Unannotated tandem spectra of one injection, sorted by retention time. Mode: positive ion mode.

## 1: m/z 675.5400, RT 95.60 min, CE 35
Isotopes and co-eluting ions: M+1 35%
<pre>
657.607 : 1000,
656.999 : 241,
598.453 : 72,
479.719 : 43,
549.500 : 33
</pre>

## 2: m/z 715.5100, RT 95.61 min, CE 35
<pre>
573.528 : 1000,
574.513 : 561
</pre>

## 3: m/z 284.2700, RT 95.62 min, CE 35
<pre>
266.206 : 1000,
248.212 : 246,
200.140 : 82,
185.159 : 53,
214.074 : 48,
186.121 : 36,
171.067 : 34
</pre>

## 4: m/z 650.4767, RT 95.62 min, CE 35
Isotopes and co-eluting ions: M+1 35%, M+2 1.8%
<pre>
184.036 : 1000,
509.531 : 464,
632.613 : 110,
619.527 : 44,
468.945 : 43,
594.547 : 40,
492.726 : 38
</pre>

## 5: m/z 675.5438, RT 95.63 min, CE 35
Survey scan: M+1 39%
<pre>
657.527 : 1000,
598.237 : 45
</pre>

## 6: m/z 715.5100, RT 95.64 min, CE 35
<pre>
573.520 : 1000,
574.562 : 276
</pre>

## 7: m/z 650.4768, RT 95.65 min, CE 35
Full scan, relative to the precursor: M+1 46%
<pre>
184.088 : 1000,
509.549 : 392,
632.893 : 91,
631.523 : 91,
440.308 : 32
</pre>

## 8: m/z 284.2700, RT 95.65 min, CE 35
<pre>
266.267 : 1000,
248.235 : 207,
214.212 : 50,
186.170 : 39,
213.181 : 37,
228.003 : 36,
199.031 : 32,
200.081 : 32
</pre>

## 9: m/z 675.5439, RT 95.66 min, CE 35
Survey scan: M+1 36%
<pre>
657.485 : 1000,
409.461 : 45
</pre>

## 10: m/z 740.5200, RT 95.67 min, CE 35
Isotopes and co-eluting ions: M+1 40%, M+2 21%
<pre>
599.524 : 1000
</pre>

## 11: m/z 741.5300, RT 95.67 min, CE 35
<pre>
600.576 : 1000,
599.668 : 193
</pre>

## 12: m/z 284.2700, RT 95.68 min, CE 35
<pre>
266.149 : 1000,
248.281 : 218,
200.089 : 60,
214.190 : 52,
186.097 : 40,
228.228 : 36,
172.066 : 35,
199.037 : 31
</pre>

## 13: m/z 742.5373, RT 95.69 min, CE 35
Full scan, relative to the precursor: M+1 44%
<pre>
601.452 : 1000
</pre>

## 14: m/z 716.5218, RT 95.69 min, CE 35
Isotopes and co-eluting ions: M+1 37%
<pre>
575.477 : 1000
</pre>

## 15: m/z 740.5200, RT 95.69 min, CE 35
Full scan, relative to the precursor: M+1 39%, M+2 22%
<pre>
599.527 : 1000
</pre>

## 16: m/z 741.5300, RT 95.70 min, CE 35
<pre>
600.538 : 1000,
599.746 : 211
</pre>

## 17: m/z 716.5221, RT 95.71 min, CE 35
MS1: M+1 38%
<pre>
575.513 : 1000,
574.542 : 85
</pre>

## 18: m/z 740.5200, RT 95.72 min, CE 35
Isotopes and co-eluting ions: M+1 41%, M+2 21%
<pre>
599.523 : 1000
</pre>

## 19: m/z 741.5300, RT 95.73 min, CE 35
<pre>
600.566 : 1000,
599.746 : 236
</pre>

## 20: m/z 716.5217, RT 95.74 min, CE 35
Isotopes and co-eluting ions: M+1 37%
<pre>
575.551 : 1000,
574.904 : 146
</pre>

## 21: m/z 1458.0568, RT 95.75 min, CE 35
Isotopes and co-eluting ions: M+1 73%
<pre>
741.424 : 1000,
600.806 : 271,
743.396 : 245,
740.218 : 219,
742.258 : 207,
714.119 : 197,
717.340 : 165,
599.499 : 163,
602.592 : 156,
575.536 : 153,
601.519 : 138,
574.552 : 115,
716.314 : 113,
576.658 : 106,
715.235 : 100,
573.657 : 85,
600.133 : 61
</pre>

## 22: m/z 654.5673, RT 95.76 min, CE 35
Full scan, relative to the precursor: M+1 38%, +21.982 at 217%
<pre>
355.290 : 1000,
550.562 : 910,
356.396 : 766,
549.665 : 550,
410.437 : 465,
409.447 : 321,
638.564 : 220,
384.354 : 220,
381.322 : 177,
382.375 : 177,
383.294 : 106,
522.299 : 102,
637.567 : 100,
337.289 : 69,
619.331 : 39
</pre>

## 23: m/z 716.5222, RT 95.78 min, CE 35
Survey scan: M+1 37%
<pre>
576.584 : 1000,
577.525 : 931,
575.752 : 226
</pre>

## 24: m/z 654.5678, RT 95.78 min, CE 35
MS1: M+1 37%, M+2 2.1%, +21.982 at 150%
<pre>
550.605 : 1000,
355.230 : 815,
356.375 : 655,
549.689 : 428,
410.373 : 394,
409.356 : 346,
638.460 : 187,
381.287 : 170,
383.377 : 145,
382.451 : 122,
637.692 : 97,
384.285 : 84
</pre>

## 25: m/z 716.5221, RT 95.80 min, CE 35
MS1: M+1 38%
<pre>
577.625 : 1000,
576.558 : 498,
575.471 : 171,
701.392 : 38
</pre>

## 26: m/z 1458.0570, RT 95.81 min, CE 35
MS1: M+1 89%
<pre>
741.293 : 1000,
743.370 : 971,
742.281 : 798,
599.469 : 764,
740.333 : 709,
714.262 : 561,
600.470 : 452,
716.430 : 436,
717.548 : 364,
575.732 : 315,
601.620 : 281,
715.201 : 260,
576.770 : 226,
574.518 : 198,
602.541 : 195,
573.394 : 83,
485.993 : 30
</pre>

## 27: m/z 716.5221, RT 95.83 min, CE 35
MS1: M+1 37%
<pre>
575.530 : 1000,
576.590 : 176
</pre>

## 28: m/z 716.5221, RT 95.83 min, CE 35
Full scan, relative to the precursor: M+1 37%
<pre>
576.572 : 1000,
577.603 : 980,
575.737 : 226
</pre>

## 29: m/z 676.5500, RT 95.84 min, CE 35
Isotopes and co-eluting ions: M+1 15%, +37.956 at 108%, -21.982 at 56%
<pre>
657.589 : 1000,
658.544 : 79,
535.401 : 51,
598.610 : 47,
587.514 : 39,
645.425 : 36
</pre>

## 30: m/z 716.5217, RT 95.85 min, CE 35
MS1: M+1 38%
<pre>
575.526 : 1000,
576.575 : 163
</pre>

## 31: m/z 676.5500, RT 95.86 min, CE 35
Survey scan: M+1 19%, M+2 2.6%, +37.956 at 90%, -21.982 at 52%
<pre>
657.430 : 1000,
658.447 : 441,
535.033 : 198,
535.793 : 130,
419.228 : 43
</pre>

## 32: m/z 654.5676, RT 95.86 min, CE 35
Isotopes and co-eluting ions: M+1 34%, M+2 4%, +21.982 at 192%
<pre>
549.561 : 1000,
355.308 : 805,
409.460 : 434,
383.399 : 188,
637.624 : 177,
381.426 : 167,
636.955 : 50,
521.455 : 36
</pre>

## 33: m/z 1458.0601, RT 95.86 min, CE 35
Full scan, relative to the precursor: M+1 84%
<pre>
740.256 : 1000,
741.408 : 772,
717.351 : 443,
743.328 : 410,
599.512 : 394,
600.562 : 384,
716.327 : 287,
573.719 : 252,
742.135 : 237,
715.500 : 232,
576.534 : 211,
601.641 : 150,
714.441 : 114,
575.389 : 100,
574.766 : 91,
921.790 : 80,
602.576 : 51,
1441.037 : 49
</pre>

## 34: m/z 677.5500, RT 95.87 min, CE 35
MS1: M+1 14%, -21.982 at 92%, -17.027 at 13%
<pre>
536.497 : 1000,
658.494 : 383,
659.783 : 303,
638.519 : 167,
621.593 : 63,
600.454 : 59,
331.311 : 54,
574.021 : 46,
398.359 : 41,
413.353 : 40,
660.884 : 37,
419.279 : 34
</pre>

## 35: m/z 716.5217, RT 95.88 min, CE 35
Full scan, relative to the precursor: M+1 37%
<pre>
575.514 : 1000,
576.518 : 134
</pre>

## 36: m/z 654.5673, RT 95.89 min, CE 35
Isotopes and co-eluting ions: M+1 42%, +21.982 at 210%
<pre>
549.570 : 1000,
355.394 : 821,
409.370 : 399,
383.450 : 176,
637.570 : 158,
381.373 : 157,
636.892 : 52,
521.520 : 32
</pre>

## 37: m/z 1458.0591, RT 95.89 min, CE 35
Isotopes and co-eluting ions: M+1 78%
<pre>
742.445 : 1000,
716.242 : 842,
601.650 : 106,
744.386 : 66
</pre>

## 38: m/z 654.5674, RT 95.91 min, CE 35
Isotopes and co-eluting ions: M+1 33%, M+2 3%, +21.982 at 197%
<pre>
549.535 : 1000,
355.346 : 959,
409.424 : 515,
637.512 : 188,
383.424 : 164,
381.417 : 148,
521.586 : 36
</pre>

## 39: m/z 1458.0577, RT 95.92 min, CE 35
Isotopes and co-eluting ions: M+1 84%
<pre>
742.249 : 1000,
716.316 : 593,
601.739 : 580,
575.489 : 361,
601.132 : 165,
715.313 : 62,
743.342 : 54,
718.359 : 35,
599.708 : 31
</pre>

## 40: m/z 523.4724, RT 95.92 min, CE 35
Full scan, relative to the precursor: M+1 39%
<pre>
239.069 : 1000,
211.086 : 861,
505.297 : 455,
419.371 : 215,
184.126 : 100,
463.346 : 96,
221.153 : 62,
183.154 : 56,
376.459 : 48,
163.003 : 46,
313.016 : 45,
506.022 : 44,
315.384 : 42,
164.964 : 38,
494.441 : 31,
479.334 : 30
</pre>

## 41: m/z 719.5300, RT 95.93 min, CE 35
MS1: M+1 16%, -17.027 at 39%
<pre>
577.507 : 1000,
578.532 : 586,
576.644 : 422,
575.672 : 158,
635.515 : 88,
595.229 : 42,
702.473 : 33
</pre>

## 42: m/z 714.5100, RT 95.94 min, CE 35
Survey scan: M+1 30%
<pre>
573.550 : 1000
</pre>

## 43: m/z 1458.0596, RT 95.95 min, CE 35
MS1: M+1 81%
<pre>
742.233 : 1000,
716.402 : 751,
575.532 : 435,
601.635 : 354,
741.103 : 201,
715.266 : 124,
600.376 : 32
</pre>

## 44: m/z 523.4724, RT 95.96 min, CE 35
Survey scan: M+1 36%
<pre>
211.105 : 1000,
239.267 : 604,
193.078 : 230,
315.140 : 130,
505.429 : 127,
419.345 : 117,
464.295 : 78,
416.127 : 76,
187.041 : 73,
488.008 : 72,
257.180 : 71,
292.251 : 57,
340.791 : 56,
322.247 : 54,
478.740 : 47,
494.658 : 43,
267.240 : 39,
457.370 : 38,
165.150 : 38,
517.581 : 36,
392.084 : 34,
284.912 : 34
</pre>

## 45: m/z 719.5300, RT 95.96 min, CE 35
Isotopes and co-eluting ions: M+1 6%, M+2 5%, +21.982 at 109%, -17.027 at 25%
<pre>
577.557 : 1000,
578.554 : 380,
576.671 : 296,
575.544 : 150
</pre>

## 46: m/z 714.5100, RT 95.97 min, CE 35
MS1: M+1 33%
<pre>
573.470 : 1000
</pre>

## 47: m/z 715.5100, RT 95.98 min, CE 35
<pre>
573.515 : 1000,
574.497 : 212
</pre>

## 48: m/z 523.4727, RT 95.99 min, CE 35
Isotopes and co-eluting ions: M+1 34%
<pre>
211.146 : 1000,
239.083 : 864,
505.477 : 430,
221.092 : 169,
193.163 : 138,
267.207 : 126,
355.250 : 106,
456.445 : 81,
184.174 : 71,
360.133 : 64,
185.145 : 62,
478.299 : 49,
234.982 : 45,
421.234 : 34,
302.989 : 32,
447.320 : 31,
381.804 : 30
</pre>

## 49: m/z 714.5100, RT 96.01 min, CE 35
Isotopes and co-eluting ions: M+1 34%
<pre>
573.493 : 1000
</pre>

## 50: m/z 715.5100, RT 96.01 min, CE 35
<pre>
573.504 : 1000,
574.533 : 480
</pre>

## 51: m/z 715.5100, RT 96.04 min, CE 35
<pre>
573.515 : 1000,
574.516 : 416
</pre>

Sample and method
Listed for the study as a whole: food metagenome, blank sample
Instrument: LTQ-FT (Thermo Fisher Scientific)
This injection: organism: food metagenome; food: Cheeses (processed)
Dataset: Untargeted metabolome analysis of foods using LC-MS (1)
